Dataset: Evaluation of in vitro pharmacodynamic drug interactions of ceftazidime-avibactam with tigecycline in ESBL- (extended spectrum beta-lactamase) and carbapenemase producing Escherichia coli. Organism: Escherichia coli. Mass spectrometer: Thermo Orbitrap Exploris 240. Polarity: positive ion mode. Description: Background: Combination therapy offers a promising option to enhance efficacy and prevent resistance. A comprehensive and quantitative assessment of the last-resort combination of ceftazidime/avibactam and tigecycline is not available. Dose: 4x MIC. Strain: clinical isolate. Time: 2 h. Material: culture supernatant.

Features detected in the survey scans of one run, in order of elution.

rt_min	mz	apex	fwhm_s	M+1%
2.21	211.1441	2.5e6	47	-
2.21	231.1625	1.7e6	14	-
2.21	277.1217	1.7e6	11	-
2.21	369.2131	1.2e6	16	31
2.21	231.1797	9.8e5	10	-
2.21	106.0498	9.6e5	170	-
2.21	74.0599	9.0e5	166	-
2.21	144.0654	7.0e5	42	-
2.23	195.1127	1.4e6	15	16
2.23	456.2339	1.4e6	12	-
2.23	380.1946	1.1e6	11	-
2.23	647.3753	7.7e5	6	45
2.24	592.3814	2.1e6	12	36
2.24	570.3856	1.8e6	9	36
2.24	215.1025	1.2e6	17	-
2.24	323.1388	1.1e6	7	-
2.24	712.4115	9.6e5	7	51
2.26	408.2491	2.4e6	10	22
2.26	360.2127	2.0e6	80	-
2.26	649.3436	1.9e6	7	26
2.26	670.4574	1.5e6	11	-
2.26	219.0797	1.2e6	9	-
2.26	780.5216	7.9e5	12	41
2.26	347.1597	7.3e5	10	-
2.26	188.1279	7.1e5	7	-
2.28	306.1446	2.1e6	9	-
2.28	601.3436	1.7e6	16	35
2.28	482.2970	1.7e6	11	27
2.28	271.1651	1.5e6	10	-
2.28	74.0963	1.2e6	14	-
2.28	280.1674	7.9e5	7	-
2.28	557.3331	7.2e5	5	-
2.28	171.0763	6.6e5	8	-
2.29	72.0806	4.1e6	11	-
2.29	120.0807	3.1e6	6	8
2.29	514.3231	1.7e6	47	29
2.29	231.1624	1.4e6	12	-
2.29	224.0917	1.3e6	6	-
2.29	410.1707	1.3e6	8	34
2.29	289.1391	1.2e6	6	-
2.29	135.0915	1.2e6	8	-
2.29	768.5220	9.7e5	8	43
2.29	303.1699	6.7e5	8	-
2.29	259.1287	6.4e5	9	-
2.31	546.3858	1.0e6	14	33
2.31	229.1469	6.9e5	18	-
2.32	300.1552	2.4e6	12	19
2.32	545.3734	7.1e5	14	-
2.34	377.1453	1.6e6	7	-
2.34	331.1498	6.4e5	9	-
2.34	229.1607	6.2e5	17	-
2.35	378.2384	9.9e5	13	32
2.35	465.2468	6.0e5	7	-
2.37	139.0501	3.5e6	7	-
2.37	337.2232	1.0e6	14	-
2.39	403.1530	7.2e5	10	-
2.39	374.1708	6.7e5	13	-
2.40	505.3016	6.9e6	12	27
2.40	277.1179	3.5e6	13	-
2.40	754.5060	1.5e6	11	72
2.40	604.3332	1.1e6	9	41
2.40	303.1912	1.1e6	6	-
2.40	599.3277	1.0e6	15	-
2.40	677.4341	9.5e5	11	34
2.40	449.2732	8.5e5	12	-
2.40	312.1916	7.8e5	22	-
2.40	327.1912	6.7e5	18	-
2.42	268.1038	1.1e6	7	-
2.42	621.3234	1.0e6	20	37
2.42	553.2285	7.8e5	8	-
2.43	615.3591	5.2e6	12	40
2.43	99.0916	5.1e6	5	8
2.43	245.2374	1.4e6	18	-
2.43	245.2013	9.3e5	8	-
2.43	505.2288	8.6e5	20	-
2.43	576.3960	8.1e5	15	-
2.45	550.2865	2.4e6	6	27
2.45	489.3643	2.1e6	9	24
2.45	306.1083	2.1e6	6	25
2.45	521.2965	1.8e6	6	-
2.45	573.4050	1.6e6	10	-
2.45	288.0976	1.4e6	6	-
2.45	209.1284	9.7e5	20	-
2.45	698.3959	9.5e5	13	51
2.45	562.3805	7.6e5	26	-
2.45	475.3487	7.2e5	12	-
2.45	355.1763	6.3e5	10	-
2.46	360.1953	1.9e6	10	-
2.46	120.0807	1.7e6	12	-
2.46	323.1388	1.2e6	8	-
2.46	248.1931	8.0e5	9	-
2.46	426.3072	7.9e5	6	-
2.46	286.2123	6.3e5	6	-
2.48	246.1831	4.2e6	18	-
2.48	657.3962	1.7e6	17	44
2.48	305.1493	1.6e6	7	-
2.48	544.3337	1.4e6	26	32
2.48	61.2969	1.3e6	19	-
2.49	572.4011	4.9e6	10	-
2.49	245.1788	4.2e6	18	-
2.49	245.1779	3.9e6	13	-
2.49	560.4013	2.2e6	27	40
2.49	199.1804	2.1e6	19	12
2.49	358.2083	1.6e6	6	21
2.49	537.3754	7.8e5	7	29
2.49	245.1654	6.6e5	12	-
2.51	245.2391	1.4e6	9	-
2.51	659.4329	7.0e5	27	-
2.52	118.1225	1.9e6	9	-
2.52	251.1416	1.8e6	33	-
2.52	87.0997	9.2e5	17	-
2.54	89.0418	1.1e6	6	-
2.54	229.1469	8.3e5	10	-
2.55	392.1928	1.6e6	7	24
2.55	245.1352	1.2e6	17	-
2.55	741.4941	1.1e6	11	-
2.55	580.3820	9.2e5	12	54
2.55	851.5588	6.1e5	11	-
2.57	268.1291	4.1e6	8	14
2.57	558.3858	1.7e6	18	50
2.57	461.2732	1.6e6	12	-
2.57	641.4225	9.5e5	20	34
2.57	477.2470	8.5e5	10	33
2.57	877.5742	6.1e5	14	-
2.58	590.3544	7.0e5	24	-
2.60	227.1390	3.7e6	16	17
2.60	740.4909	2.2e6	11	-
2.60	258.1445	1.2e6	15	-
2.60	94.0650	1.1e6	8	-
2.60	468.2450	8.6e5	18	-
2.61	574.4172	1.6e6	13	-
2.61	306.1083	1.5e6	6	-
2.61	328.2084	1.0e6	6	-
2.61	360.1913	9.7e5	6	-
2.61	366.1787	9.6e5	12	-
2.61	186.1024	8.0e5	8	-
2.61	435.2580	6.9e5	11	-
2.61	62.7879	6.0e5	15	-
2.63	70.0650	4.5e6	6	-
2.63	766.5062	3.0e6	15	36
2.63	199.1440	2.7e6	67	-
2.63	579.3692	1.4e6	15	-
2.63	566.3656	1.3e6	29	-
2.65	287.1600	2.5e6	25	22
2.65	715.4228	1.3e6	15	-
2.65	498.3282	6.3e5	12	-
2.66	245.1945	2.9e6	8	-
2.66	385.2806	1.0e6	9	-
2.68	578.3657	4.2e6	25	-
2.68	183.1127	2.0e6	15	-
2.68	259.1109	6.2e5	14	-
2.68	245.2015	6.1e5	12	-
2.69	252.1475	4.1e6	33	-
2.69	293.1130	3.6e6	19	21
2.69	229.1469	1.2e6	16	-
2.69	405.1656	1.1e6	14	-
2.69	228.4182	9.3e5	19	-
2.71	229.1183	7.1e6	13	11
2.71	169.1335	7.6e5	13	-
2.72	457.2290	2.9e6	12	24
2.72	643.4381	2.9e6	34	40
2.72	300.1551	2.4e6	19	-
2.72	653.3859	8.6e5	7	-
2.74	72.0807	4.0e6	21	-
2.74	329.2200	2.0e6	18	-
2.74	530.3180	6.5e5	18	40
2.74	613.3434	6.4e5	9	-
2.75	328.2103	1.9e6	14	-
2.75	231.1625	1.6e6	25	-
2.75	254.1172	1.1e6	33	26
2.75	180.1494	9.7e5	7	-
2.77	556.3699	2.9e6	37	34
2.77	326.1708	1.6e6	20	-
2.77	521.2238	1.4e6	8	28
2.77	251.1611	1.0e6	27	-
2.77	696.3802	7.1e5	12	49
2.77	576.3135	6.6e5	25	-
2.78	166.0722	1.4e6	7	-
2.78	280.1671	7.0e5	8	-
2.78	81.0334	7.0e5	7	-
2.78	403.1528	6.6e5	18	-
2.80	61.0395	1.9e6	7	-
2.80	594.3853	7.3e5	10	37
2.81	360.1952	5.7e6	12	16
2.81	280.1674	1.0e6	6	-
2.83	253.1539	8.3e5	11	-
2.83	647.3279	8.2e5	11	52
2.83	261.1232	6.2e5	16	-
2.85	325.1755	2.0e6	22	-
2.85	279.1620	1.2e6	8	-
2.85	279.1803	1.1e6	7	-
2.85	749.4070	8.6e5	12	50
2.85	578.3181	8.1e5	9	-
2.85	231.1583	7.2e5	12	-
2.86	120.0807	2.4e6	9	-
2.86	251.1586	2.3e6	38	-
2.86	247.1189	2.1e6	19	18
2.86	124.0392	1.8e6	16	-
2.86	539.3183	1.1e6	17	-
2.86	272.1391	8.0e5	11	-
